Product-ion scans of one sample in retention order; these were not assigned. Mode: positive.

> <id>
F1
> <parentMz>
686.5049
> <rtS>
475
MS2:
114.0064|5%
115.9866|5%
130.0214|42%
160.0179|62%
161.0203|5%
161.9974|100%
163.0004|5%
163.9939|6%
202.0322|27%
203.0345|5%
$$$$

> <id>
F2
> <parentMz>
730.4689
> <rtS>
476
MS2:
161.9960|3%
183.9810|5%
194.9848|3%
205.9670|4%
287.1818|57%
288.1837|11%
289.1903|2%
488.2355|11%
489.2415|6%
686.4392|4%
730.4673|100%
$$$$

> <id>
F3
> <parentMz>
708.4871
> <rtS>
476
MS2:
161.9973|3%
183.9815|62%
184.9833|4%
185.9785|3%
224.0163|3%
466.2563|7%
708.4861|100%
$$$$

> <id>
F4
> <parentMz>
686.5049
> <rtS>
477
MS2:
114.0065|4%
130.0212|44%
156.0222|5%
160.0179|62%
161.0201|5%
161.9972|100%
162.9997|6%
174.0346|4%
202.0327|28%
$$$$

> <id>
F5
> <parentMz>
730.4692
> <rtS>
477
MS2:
287.1818|67%
288.1863|9%
488.2394|12%
489.2415|4%
686.4378|3%
730.4686|100%
$$$$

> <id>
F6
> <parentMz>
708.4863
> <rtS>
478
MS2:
161.9974|3%
183.9818|59%
184.9849|4%
185.9788|3%
224.0173|4%
466.2540|7%
708.4865|100%
$$$$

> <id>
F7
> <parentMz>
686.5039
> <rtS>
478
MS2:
115.9859|5%
130.0211|45%
160.0177|64%
161.0202|5%
161.9973|100%
163.0004|7%
202.0330|31%
$$$$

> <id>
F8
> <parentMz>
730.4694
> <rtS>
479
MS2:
173.9907|2%
183.9823|4%
287.1814|58%
288.1844|14%
488.2375|16%
489.2381|3%
686.4390|3%
730.4683|100%
$$$$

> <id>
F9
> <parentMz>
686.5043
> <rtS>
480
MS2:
114.0068|5%
115.9860|5%
130.0211|42%
160.0176|63%
161.0202|4%
161.9973|100%
163.0002|6%
163.9938|5%
202.0325|25%
$$$$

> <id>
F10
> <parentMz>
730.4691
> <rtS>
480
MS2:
183.9807|4%
287.1829|83%
288.1848|11%
488.2400|17%
686.4437|4%
730.4690|100%
$$$$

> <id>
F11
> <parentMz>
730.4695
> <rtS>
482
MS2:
161.9951|2%
183.9819|4%
287.1830|56%
288.1862|12%
488.2380|11%
489.2393|3%
686.4435|3%
730.4679|100%
$$$$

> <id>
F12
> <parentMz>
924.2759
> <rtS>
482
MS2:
149.0174|6%
223.0452|19%
225.0241|9%
239.0791|6%
281.0373|8%
284.9951|12%
297.0715|11%
299.0485|35%
300.0525|8%
301.0468|5%
341.0063|10%
355.0603|100%
356.0609|42%
357.0595|21%
359.0199|41%
360.0208|13%
361.0133|10%
371.0924|48%
372.0938|15%
373.0838|9%
415.0315|5%
429.0818|38%
430.0817|17%
431.0822|9%
445.1156|15%
446.1169|8%
447.1119|5%
503.1045|5%
$$$$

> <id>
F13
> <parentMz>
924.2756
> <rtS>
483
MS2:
149.0178|7%
167.0315|7%
223.0454|20%
225.0248|7%
239.0784|8%
266.9815|7%
281.0367|8%
284.9965|18%
297.0677|9%
299.0491|33%
300.0480|12%
301.0431|5%
341.0051|7%
355.0603|100%
356.0614|36%
357.0590|24%
358.0585|5%
359.0188|35%
360.0194|12%
361.0175|6%
371.0922|50%
372.0922|16%
373.0866|9%
429.0827|26%
430.0816|20%
431.0803|11%
445.1125|17%
446.1131|9%
$$$$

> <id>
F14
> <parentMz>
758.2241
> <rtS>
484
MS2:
149.0179|21%
167.0295|25%
221.0650|22%
225.0237|14%
239.0776|44%
281.0371|29%
299.0499|100%
300.0505|23%
301.0467|14%
341.0067|16%
343.0044|12%
344.9639|8%
355.0620|33%
356.0652|11%
357.0554|13%
359.0188|51%
360.0224|22%
415.0296|42%
417.0281|8%
429.0828|17%
430.0855|12%
431.0817|10%
503.1027|22%
504.0998|9%
505.0939|8%
676.5876|13%
677.5854|12%
713.3821|10%
$$$$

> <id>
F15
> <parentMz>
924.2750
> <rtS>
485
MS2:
223.0446|16%
225.0251|8%
281.0364|8%
284.9947|13%
297.0694|9%
299.0489|28%
300.0490|8%
301.0443|5%
341.0072|5%
355.0599|100%
356.0617|33%
357.0568|22%
359.0195|38%
360.0188|15%
361.0172|7%
371.0922|35%
372.0933|17%
373.0855|12%
374.0790|6%
415.0338|6%
429.0822|29%
430.0833|12%
431.0795|10%
445.1136|17%
446.1169|10%
$$$$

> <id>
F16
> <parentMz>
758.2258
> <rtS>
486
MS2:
149.0180|18%
167.0322|16%
221.0668|17%
225.0253|14%
239.0763|32%
240.0805|8%
241.0755|8%
281.0358|34%
284.9965|10%
299.0493|100%
300.0484|38%
301.0441|18%
341.0060|13%
344.9678|10%
355.0580|18%
356.0605|10%
359.0195|46%
360.0197|19%
361.0189|10%
415.0287|40%
429.0826|38%
430.0808|8%
431.0773|8%
503.1028|16%
676.5850|30%
677.5850|11%
713.3865|13%
714.3908|11%
$$$$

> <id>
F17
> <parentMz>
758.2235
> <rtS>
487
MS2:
147.0399|15%
149.0187|21%
167.0318|40%
221.0637|20%
225.0228|20%
239.0759|48%
240.0768|14%
281.0370|36%
299.0479|100%
300.0487|39%
301.0504|11%
344.9676|9%
355.0606|26%
356.0578|14%
359.0203|75%
360.0251|19%
361.0131|14%
415.0285|26%
416.0321|15%
417.0316|9%
429.0821|37%
430.0824|19%
503.1034|26%
504.1069|12%
505.1062|10%
676.5863|77%
677.5933|22%
713.3896|16%
$$$$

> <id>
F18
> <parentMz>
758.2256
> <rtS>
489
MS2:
149.0203|26%
167.0335|18%
194.9798|10%
221.0638|15%
225.0236|9%
239.0778|12%
281.0349|20%
282.0400|9%
299.0507|70%
300.0504|24%
301.0504|11%
341.0091|11%
344.9674|14%
355.0596|20%
356.0598|11%
357.0559|12%
359.0182|31%
360.0199|13%
370.3252|13%
398.3583|12%
415.0324|21%
416.0338|12%
417.0221|9%
429.0834|19%
503.1004|11%
676.5895|100%
677.5927|40%
678.5955|13%
$$$$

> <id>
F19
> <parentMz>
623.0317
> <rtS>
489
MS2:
125.9623|6%
247.9163|4%
269.9236|5%
274.9179|4%
287.9355|7%
289.9296|10%
290.9157|5%
291.9257|5%
311.9360|6%
329.9475|4%
331.9437|15%
351.9497|10%
352.9344|6%
353.9466|4%
373.9570|6%
393.9631|26%
395.9580|7%
413.9692|16%
415.9655|16%
455.9825|27%
457.9798|8%
475.9894|23%
477.9849|43%
540.0042|100%
541.0076|10%
558.0140|36%
559.0180|5%
623.0325|88%
$$$$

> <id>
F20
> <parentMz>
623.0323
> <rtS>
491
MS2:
125.9620|5%
269.9216|6%
287.9322|4%
289.9283|10%
290.9175|4%
311.9366|6%
329.9477|6%
331.9428|15%
333.9421|4%
349.9550|5%
351.9478|9%
353.9456|7%
371.9609|4%
373.9525|4%
391.9668|4%
393.9632|32%
395.9584|5%
411.9727|5%
413.9698|15%
415.9655|14%
455.9815|22%
457.9811|7%
475.9917|25%
477.9854|46%
540.0046|100%
541.0070|12%
558.0156|36%
623.0320|80%
$$$$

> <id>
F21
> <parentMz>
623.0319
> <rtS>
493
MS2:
269.9233|5%
287.9310|4%
289.9301|7%
290.9130|5%
291.9257|4%
329.9468|6%
331.9434|14%
333.9420|6%
351.9526|10%
353.9425|6%
393.9633|21%
413.9706|18%
415.9664|11%
455.9818|21%
457.9793|7%
475.9910|24%
477.9853|36%
540.0038|100%
541.0076|7%
558.0145|34%
623.0311|81%
$$$$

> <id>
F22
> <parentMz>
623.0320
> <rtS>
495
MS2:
125.9623|5%
167.9772|4%
269.9200|6%
274.9185|5%
287.9362|6%
289.9283|8%
290.9146|5%
291.9240|5%
311.9367|5%
329.9479|5%
331.9424|12%
333.9395|5%
349.9566|5%
351.9500|10%
353.9443|6%
373.9603|5%
393.9625|32%
395.9627|6%
413.9731|15%
415.9668|17%
455.9838|19%
457.9785|6%
475.9910|28%
477.9861|38%
540.0035|100%
541.0064|9%
558.0142|37%
623.0303|92%
$$$$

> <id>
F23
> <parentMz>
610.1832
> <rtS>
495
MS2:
73.0086|20%
91.0229|8%
149.0190|15%
167.0304|21%
221.0649|17%
222.0695|8%
225.0279|9%
239.0771|50%
240.0778|19%
255.2190|13%
266.9841|17%
267.9868|8%
281.0387|13%
283.2507|15%
284.9965|39%
285.9954|18%
299.0503|33%
300.0507|21%
301.0501|9%
344.9753|8%
355.0594|100%
356.0623|40%
357.0587|22%
359.0206|6%
400.9820|8%
415.0329|9%
416.0267|7%
418.9912|17%
$$$$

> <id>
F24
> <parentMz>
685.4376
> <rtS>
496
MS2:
685.4377|100%
$$$$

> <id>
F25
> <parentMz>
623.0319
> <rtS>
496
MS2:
269.9219|4%
289.9301|5%
290.9141|5%
291.9268|5%
309.9435|4%
331.9430|15%
349.9539|4%
351.9489|10%
373.9589|4%
393.9619|24%
413.9709|18%
415.9650|14%
455.9839|15%
457.9774|5%
475.9886|19%
477.9852|37%
478.9807|5%
494.0041|4%
540.0042|100%
541.0038|8%
558.0153|27%
623.0311|73%
$$$$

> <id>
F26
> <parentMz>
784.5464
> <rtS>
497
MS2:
105.0373|71%
106.0409|6%
122.0666|75%
123.0693|10%
124.0574|100%
125.0611|7%
439.2024|9%
495.2640|57%
496.2628|11%
551.3277|66%
552.3273|23%
553.3353|4%
607.3908|72%
608.3935|35%
609.3948|5%
663.4543|49%
664.4577|29%
665.4620|9%
$$$$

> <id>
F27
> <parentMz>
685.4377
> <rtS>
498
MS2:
685.4376|100%
$$$$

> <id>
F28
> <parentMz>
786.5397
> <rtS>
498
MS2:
105.0373|70%
122.0667|85%
123.0690|8%
124.0580|100%
125.0592|8%
439.1952|9%
495.2624|57%
496.2672|17%
551.3284|67%
552.3301|20%
607.3906|72%
608.3947|30%
609.3981|6%
663.4539|55%
664.4578|33%
665.4615|9%
$$$$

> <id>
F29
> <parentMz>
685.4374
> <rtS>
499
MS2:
685.4368|100%
$$$$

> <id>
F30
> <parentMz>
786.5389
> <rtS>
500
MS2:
105.0375|77%
122.0669|78%
123.0684|11%
124.0575|100%
125.0595|9%
439.1994|10%
495.2620|48%
496.2688|18%
551.3254|76%
552.3306|26%
553.3364|7%
607.3901|73%
608.3942|28%
609.3939|6%
663.4552|47%
664.4568|25%
665.4592|7%
$$$$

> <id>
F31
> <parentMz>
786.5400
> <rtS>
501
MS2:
105.0376|69%
106.0413|7%
122.0664|68%
123.0682|8%
124.0574|100%
125.0602|6%
439.1983|9%
495.2619|48%
496.2677|16%
551.3271|63%
552.3301|26%
553.3289|4%
607.3908|69%
608.3941|25%
609.3998|5%
663.4550|50%
664.4559|23%
665.4637|5%
$$$$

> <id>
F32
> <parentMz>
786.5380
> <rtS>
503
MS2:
105.0376|56%
106.0414|7%
122.0665|68%
123.0674|6%
124.0574|100%
125.0600|8%
439.1968|9%
495.2642|62%
496.2641|14%
551.3273|65%
552.3303|24%
607.3877|64%
608.3920|33%
609.3946|7%
663.4531|45%
664.4545|24%
665.4545|5%
$$$$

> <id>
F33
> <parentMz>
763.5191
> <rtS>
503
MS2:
101.0380|100%
495.2662|10%
496.2674|7%
551.3297|21%
552.3272|13%
607.3904|16%
663.4471|7%
664.3215|4%
$$$$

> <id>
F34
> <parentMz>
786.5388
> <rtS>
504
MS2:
105.0379|49%
122.0665|45%
123.0680|7%
124.0575|100%
125.0602|14%
439.1973|10%
495.2636|50%
496.2675|18%
551.3266|65%
552.3292|23%
553.3348|6%
607.3914|62%
608.3932|26%
609.3962|4%
663.4549|41%
664.4575|23%
665.4630|4%
$$$$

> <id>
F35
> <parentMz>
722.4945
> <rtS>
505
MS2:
495.2626|11%
496.2654|4%
551.3260|12%
552.3313|5%
607.3921|10%
608.3948|4%
663.4541|5%
685.4376|100%
686.4405|35%
$$$$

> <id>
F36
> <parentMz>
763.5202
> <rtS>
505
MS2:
101.0380|100%
102.0950|19%
198.9508|4%
495.2633|17%
496.2674|6%
551.3318|22%
552.3323|12%
607.3960|17%
608.3905|13%
663.4531|13%
664.3234|6%
$$$$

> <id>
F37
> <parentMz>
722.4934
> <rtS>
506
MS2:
495.2622|13%
496.2650|4%
551.3272|12%
552.3299|4%
607.3897|8%
608.3945|4%
663.4535|5%
685.4373|100%
686.4402|35%
$$$$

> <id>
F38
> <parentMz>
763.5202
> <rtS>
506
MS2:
101.0379|100%
102.0401|13%
102.0961|17%
495.2638|22%
496.2597|5%
551.3306|16%
552.3314|9%
607.3928|19%
608.3952|13%
663.4549|11%
664.3356|4%
664.4478|6%
$$$$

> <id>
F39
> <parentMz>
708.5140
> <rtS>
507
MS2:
439.1998|21%
440.2015|6%
495.2634|90%
496.2665|27%
551.3264|100%
552.3304|38%
553.3351|8%
607.3916|78%
608.3935|43%
609.3995|6%
663.4551|49%
664.4578|31%
665.4668|7%
$$$$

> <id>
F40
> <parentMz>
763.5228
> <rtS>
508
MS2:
101.0377|100%
102.0948|11%
495.2636|16%
551.3259|10%
552.3250|5%
607.3951|6%
608.3981|5%
664.4561|5%
$$$$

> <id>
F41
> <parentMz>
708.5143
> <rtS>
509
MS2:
439.1980|19%
440.2014|5%
495.2629|100%
496.2661|36%
497.2708|5%
551.3273|90%
552.3298|35%
553.3326|5%
607.3918|78%
608.3954|39%
609.3990|7%
663.4564|55%
664.4592|32%
665.4619|6%
$$$$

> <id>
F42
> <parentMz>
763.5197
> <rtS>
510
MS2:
98.0370|4%
100.0784|5%
101.0382|100%
102.0406|7%
102.0951|19%
495.2608|13%
496.2719|4%
551.3379|13%
552.3315|5%
607.3924|16%
608.3925|11%
663.4577|12%
664.3197|4%
664.4574|5%
760.5049|5%
$$$$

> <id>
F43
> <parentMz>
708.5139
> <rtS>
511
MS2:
439.1968|15%
440.2026|7%
495.2626|100%
496.2651|28%
497.2708|6%
551.3268|90%
552.3304|37%
553.3347|9%
607.3903|76%
608.3944|40%
609.3939|5%
663.4543|63%
664.4573|30%
665.4667|6%
$$$$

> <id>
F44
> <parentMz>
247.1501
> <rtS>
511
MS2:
107.0282|9%
124.0573|100%
125.0601|6%
148.0607|21%
165.0894|11%
$$$$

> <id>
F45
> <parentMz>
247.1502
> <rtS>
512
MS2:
83.0241|6%
107.0292|10%
124.0577|100%
125.0604|5%
148.0610|24%
165.0883|7%
$$$$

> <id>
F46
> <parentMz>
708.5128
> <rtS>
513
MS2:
439.1960|23%
440.1994|8%
495.2632|100%
496.2642|26%
497.2770|13%
551.3235|100%
552.3287|55%
553.3266|7%
563.4661|9%
607.3906|97%
608.3930|63%
609.3956|11%
661.3630|6%
663.4563|59%
664.4575|42%
665.4558|8%
706.4841|6%
$$$$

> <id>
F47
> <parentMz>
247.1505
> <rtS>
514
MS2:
107.0286|13%
124.0576|100%
148.0611|22%
165.0891|11%
$$$$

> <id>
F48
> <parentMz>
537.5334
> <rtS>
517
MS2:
256.2481|5%
281.2819|16%
282.2650|100%
283.2666|22%
299.2930|10%
300.2980|6%
$$$$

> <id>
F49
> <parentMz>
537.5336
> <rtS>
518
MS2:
281.2798|15%
282.2647|100%
283.2688|24%
299.2914|13%
300.2948|4%
$$$$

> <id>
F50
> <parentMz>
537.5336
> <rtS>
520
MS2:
281.2814|17%
282.2647|100%
283.2678|23%
299.2935|15%
$$$$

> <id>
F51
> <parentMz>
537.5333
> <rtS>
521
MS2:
281.2803|13%
282.2655|100%
283.2690|23%
299.2933|14%
300.2961|5%
$$$$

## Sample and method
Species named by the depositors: Skin microbe isolates
Mass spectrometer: impact HD
Medium: TSB
Material: culture extract of skin isolate
Extract: SPE HLB, 100% MeOH elution
Setting: human skin isolate
Dataset: Human Skin Microbiome Isolates
Keywords: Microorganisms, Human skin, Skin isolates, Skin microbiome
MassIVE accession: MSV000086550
